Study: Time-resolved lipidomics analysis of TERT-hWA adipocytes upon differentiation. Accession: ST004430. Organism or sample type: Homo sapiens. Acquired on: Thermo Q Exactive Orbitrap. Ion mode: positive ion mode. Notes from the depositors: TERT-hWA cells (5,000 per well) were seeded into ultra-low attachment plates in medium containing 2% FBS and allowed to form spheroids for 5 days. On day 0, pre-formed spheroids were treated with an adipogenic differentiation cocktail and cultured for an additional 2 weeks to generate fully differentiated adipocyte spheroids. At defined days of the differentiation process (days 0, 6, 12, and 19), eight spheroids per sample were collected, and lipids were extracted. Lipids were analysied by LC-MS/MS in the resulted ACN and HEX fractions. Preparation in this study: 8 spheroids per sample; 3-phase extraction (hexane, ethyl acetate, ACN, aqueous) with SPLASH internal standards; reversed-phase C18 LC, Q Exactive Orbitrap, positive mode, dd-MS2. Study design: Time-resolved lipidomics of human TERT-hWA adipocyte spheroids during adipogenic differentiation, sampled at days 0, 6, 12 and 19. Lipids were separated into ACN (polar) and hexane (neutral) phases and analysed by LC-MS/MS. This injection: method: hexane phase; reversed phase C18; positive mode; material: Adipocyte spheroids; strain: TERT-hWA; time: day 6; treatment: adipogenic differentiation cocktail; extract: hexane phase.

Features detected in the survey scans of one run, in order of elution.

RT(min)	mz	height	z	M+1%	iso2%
1.27	316.249	8.9e4	-	-	-
1.27	324.275	8.8e4	-	-	-
1.27	256.821	6.9e4	-	-	-
1.27	315.136	6.4e4	-	-	-
1.27	402.286	6.2e4	-	-	-
1.27	273.861	5.2e4	-	-	-
1.27	285.185	3.4e4	-	-	-
1.27	406.711	2.5e4	-	-	-
1.27	404.265	2.2e4	-	-	-
1.27	374.736	2.2e4	-	-	-
1.27	374.766	2.1e4	-	-	-
1.27	257.100	1.9e4	-	-	-
1.31	300.217	2.4e5	-	-	-
1.31	306.264	1.7e5	-	-	-
1.31	328.248	1.5e5	-	-	-
1.31	283.191	1.4e5	-	-	-
1.31	384.296	8.9e4	-	-	-
1.31	251.128	5.6e4	-	-	-
1.31	414.286	5.3e4	-	-	-
1.31	265.180	4.6e4	-	-	-
1.31	296.186	4.2e4	-	-	-
1.31	344.105	3.2e4	-	-	-
1.31	267.918	3.1e4	-	-	-
1.31	358.260	2.4e4	-	-	-
1.31	271.170	2.1e4	-	-	-
1.31	332.780	1.3e4	-	-	-
1.36	368.280	2.1e5	-	-	-
1.36	382.317	2.1e5	-	-	-
1.36	253.180	1.8e5	-	-	-
1.36	316.212	1.4e5	-	-	-
1.36	299.176	7.5e4	-	-	-
1.36	344.243	6.4e4	-	-	-
1.36	267.160	5.9e4	-	-	-
1.36	368.243	4.7e4	-	-	-
1.36	290.794	4.4e4	-	-	-
1.36	373.140	4.3e4	-	-	-
1.36	352.285	3.6e4	2	55	-
1.36	790.589	2.8e4	-	-	-
1.36	348.752	2.8e4	-	-	-
1.36	334.295	2.5e4	-	-	-
1.36	432.695	2.4e4	-	-	-
1.36	305.211	2.4e4	-	-	-
1.36	286.949	2.2e4	-	-	-
1.36	390.322	1.9e4	-	-	-
1.36	251.879	1.9e4	-	-	-
1.36	324.202	1.6e4	-	-	-
1.36	256.093	1.5e4	-	-	-
1.36	318.792	1.5e4	-	-	-
1.40	370.202	1.7e5	-	-	-
1.40	325.144	1.3e5	-	-	-
1.40	334.223	1.1e5	-	-	-
1.40	280.838	1.0e5	-	-	-
1.40	262.888	8.5e4	-	-	-
1.40	280.248	4.1e4	-	-	-
1.40	364.306	3.0e4	-	-	-
1.40	294.170	2.2e4	-	-	-
1.44	302.154	4.1e4	-	-	-
1.44	350.749	3.3e4	-	-	-
1.44	332.259	2.2e4	-	-	-
1.44	521.328	2.1e4	-	-	-
1.44	371.316	1.6e4	-	-	-
1.44	263.164	1.5e4	-	-	-
1.44	394.259	1.4e4	-	-	-
1.49	350.269	1.7e5	-	-	-
1.49	378.301	1.6e5	-	-	-
1.49	266.212	1.5e5	-	-	-
1.49	343.155	1.3e5	-	-	-
1.49	308.222	1.2e5	-	-	-
1.49	360.181	1.1e5	-	-	-
1.49	364.285	1.0e5	-	-	-
1.49	366.264	5.8e4	-	-	-
1.49	336.254	4.1e4	-	-	-
1.49	287.201	4.0e4	-	-	-
1.49	293.211	3.7e4	-	-	-
1.49	536.166	3.3e4	1	50	-
1.49	310.238	2.7e4	-	-	-
1.49	428.302	2.4e4	-	-	-
1.49	416.301	2.1e4	-	-	-
1.49	361.199	1.9e4	-	-	-
1.49	334.259	1.7e4	-	-	-
1.53	337.201	1.7e5	-	-	-
1.53	354.228	1.6e5	-	-	-
1.53	390.205	1.2e5	-	-	-
1.53	325.201	1.0e5	-	-	-
1.53	290.285	7.0e4	-	-	-
1.53	364.811	4.2e4	-	-	-
1.53	346.296	1.9e4	-	-	-
1.58	378.322	7.5e4	-	-	-
1.58	265.217	6.1e4	-	-	-
1.58	358.295	5.4e4	-	-	-
1.58	284.850	3.5e4	-	-	-
1.58	328.285	2.9e4	-	-	-
1.58	368.316	2.9e4	-	-	-
1.58	281.211	2.8e4	-	-	-
1.58	307.191	2.2e4	-	-	-
1.58	292.150	2.1e4	-	-	-
1.58	629.370	1.9e4	-	-	-
1.58	306.228	1.7e4	-	-	-
1.62	335.126	2.1e5	1	20	-
1.62	356.280	8.0e4	-	-	-
